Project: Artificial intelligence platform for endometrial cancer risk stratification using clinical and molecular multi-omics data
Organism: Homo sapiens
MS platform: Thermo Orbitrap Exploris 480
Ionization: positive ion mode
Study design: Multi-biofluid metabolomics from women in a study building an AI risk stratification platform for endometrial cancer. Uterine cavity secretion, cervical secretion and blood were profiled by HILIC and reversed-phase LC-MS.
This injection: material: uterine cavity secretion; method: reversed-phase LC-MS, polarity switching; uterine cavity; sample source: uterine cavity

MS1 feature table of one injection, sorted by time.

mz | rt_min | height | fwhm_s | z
90.291 | 10.17 | 8.0e5 | 9 | -
945.617 | 10.17 | 6.4e5 | 6 | -
103.125 | 10.18 | 1.7e6 | 79 | -
366.373 | 10.18 | 1.6e6 | 3 | -
132.132 | 10.19 | 1.4e6 | 27 | -
421.401 | 10.19 | 7.3e5 | 9 | -
754.538 | 10.21 | 7.9e6 | 6 | 1
810.664 | 10.21 | 7.1e5 | 4 | 1
606.530 | 10.21 | 6.7e5 | 3 | -
764.523 | 10.22 | 3.0e6 | 5 | 1
792.553 | 10.22 | 1.9e6 | 5 | 1
623.503 | 10.22 | 1.4e6 | 4 | 1
784.650 | 10.22 | 1.1e6 | 3 | 1
815.626 | 10.22 | 6.6e5 | 11 | -
340.357 | 10.23 | 2.3e6 | 3 | 1
89.619 | 10.23 | 1.7e6 | 6 | -
89.731 | 10.23 | 9.1e5 | 5 | -
844.525 | 10.23 | 6.7e5 | 5 | -
507.438 | 10.24 | 2.5e6 | 3 | 1
728.522 | 10.24 | 1.0e6 | 3 | 1
1040.818 | 10.24 | 8.2e5 | 3 | -
772.525 | 10.24 | 6.8e5 | 3 | -
759.496 | 10.25 | 5.7e5 | 4 | -
766.641 | 10.26 | 1.1e6 | 3 | -
738.507 | 10.26 | 1.0e6 | 3 | 1
740.625 | 10.26 | 7.7e5 | 4 | -
102.123 | 10.27 | 2.0e6 | 5 | -
597.488 | 10.27 | 5.1e5 | 6 | -
774.564 | 10.28 | 1.4e6 | 5 | 1
577.519 | 10.28 | 7.2e5 | 8 | 1
864.714 | 10.28 | 5.7e5 | 3 | -
790.572 | 10.28 | 5.1e5 | 8 | -
607.391 | 10.30 | 7.4e5 | 4 | -
89.116 | 10.31 | 4.4e6 | 17 | -
76.039 | 10.31 | 2.4e6 | 21 | -
478.462 | 10.31 | 1.9e6 | 4 | 1
996.791 | 10.31 | 1.2e6 | 3 | 1
702.542 | 10.31 | 1.1e6 | 7 | 1
536.515 | 10.31 | 5.9e5 | 3 | -
86.840 | 10.31 | 5.4e5 | 5 | -
838.634 | 10.32 | 2.1e6 | 8 | 1
86.729 | 10.32 | 1.2e6 | 5 | -
132.146 | 10.32 | 8.8e5 | 5 | -
696.599 | 10.32 | 7.5e5 | 3 | -
740.522 | 10.33 | 1.8e6 | 3 | 1
592.470 | 10.33 | 9.5e5 | 6 | 1
603.535 | 10.33 | 9.3e5 | 6 | 1
408.369 | 10.33 | 8.3e5 | 4 | -
605.549 | 10.33 | 8.1e5 | 9 | -
838.557 | 10.33 | 6.5e5 | 9 | -
809.653 | 10.33 | 5.6e5 | 9 | -
858.600 | 10.34 | 2.5e6 | 5 | 1
704.522 | 10.34 | 2.0e6 | 5 | 1
394.404 | 10.34 | 9.5e5 | 3 | -
599.503 | 10.34 | 9.0e5 | 4 | 1
820.686 | 10.34 | 7.9e5 | 3 | -
368.388 | 10.34 | 7.0e5 | 4 | -
722.614 | 10.34 | 6.1e5 | 3 | -
473.345 | 10.34 | 5.2e5 | 5 | -
790.537 | 10.35 | 5.0e6 | 4 | 1
649.519 | 10.35 | 2.3e6 | 4 | 1
822.638 | 10.35 | 8.5e5 | 8 | 1
595.588 | 10.35 | 7.2e5 | 4 | -
84.062 | 10.35 | 6.4e5 | 3 | -
98.984 | 10.35 | 5.4e5 | 4 | -
678.507 | 10.35 | 5.0e5 | 5 | -
623.503 | 10.36 | 4.3e6 | 3 | 1
537.536 | 10.36 | 3.3e6 | 4 | 1
549.412 | 10.36 | 3.2e6 | 3 | 1
102.123 | 10.36 | 2.4e6 | 9 | -
731.606 | 10.36 | 5.6e5 | 14 | -
565.386 | 10.37 | 3.2e6 | 3 | 1
952.766 | 10.37 | 1.3e6 | 3 | 1
282.279 | 10.37 | 8.7e5 | 5 | -
926.750 | 10.37 | 6.6e5 | 3 | -
477.427 | 10.38 | 6.2e5 | 3 | -
116.112 | 10.38 | 5.3e5 | 15 | -
88.116 | 10.38 | 5.2e5 | 11 | -
768.552 | 10.39 | 2.7e6 | 11 | 1
794.568 | 10.39 | 7.4e5 | 13 | -
748.527 | 10.41 | 1.3e6 | 7 | -
132.135 | 10.42 | 3.8e6 | 6 | -
864.622 | 10.42 | 2.2e6 | 9 | 1
478.462 | 10.42 | 1.9e6 | 3 | -
923.684 | 10.42 | 1.5e6 | 5 | 1
937.698 | 10.42 | 8.7e5 | 5 | 1
201.160 | 10.42 | 7.9e5 | 30 | -
586.439 | 10.42 | 5.7e5 | 3 | -
688.559 | 10.42 | 5.3e5 | 3 | -
89.842 | 10.42 | 5.1e5 | 5 | -
89.619 | 10.43 | 4.1e6 | 8 | -
89.731 | 10.43 | 2.0e6 | 8 | -
536.165 | 10.43 | 1.6e6 | 3 | 1
844.525 | 10.43 | 1.4e6 | 6 | 1
828.552 | 10.43 | 1.2e6 | 8 | 1
776.659 | 10.43 | 7.9e5 | 3 | -
908.739 | 10.44 | 1.5e6 | 4 | 1
822.598 | 10.45 | 1.1e6 | 5 | 1
774.600 | 10.45 | 8.6e5 | 15 | -
848.617 | 10.45 | 7.8e5 | 7 | 1
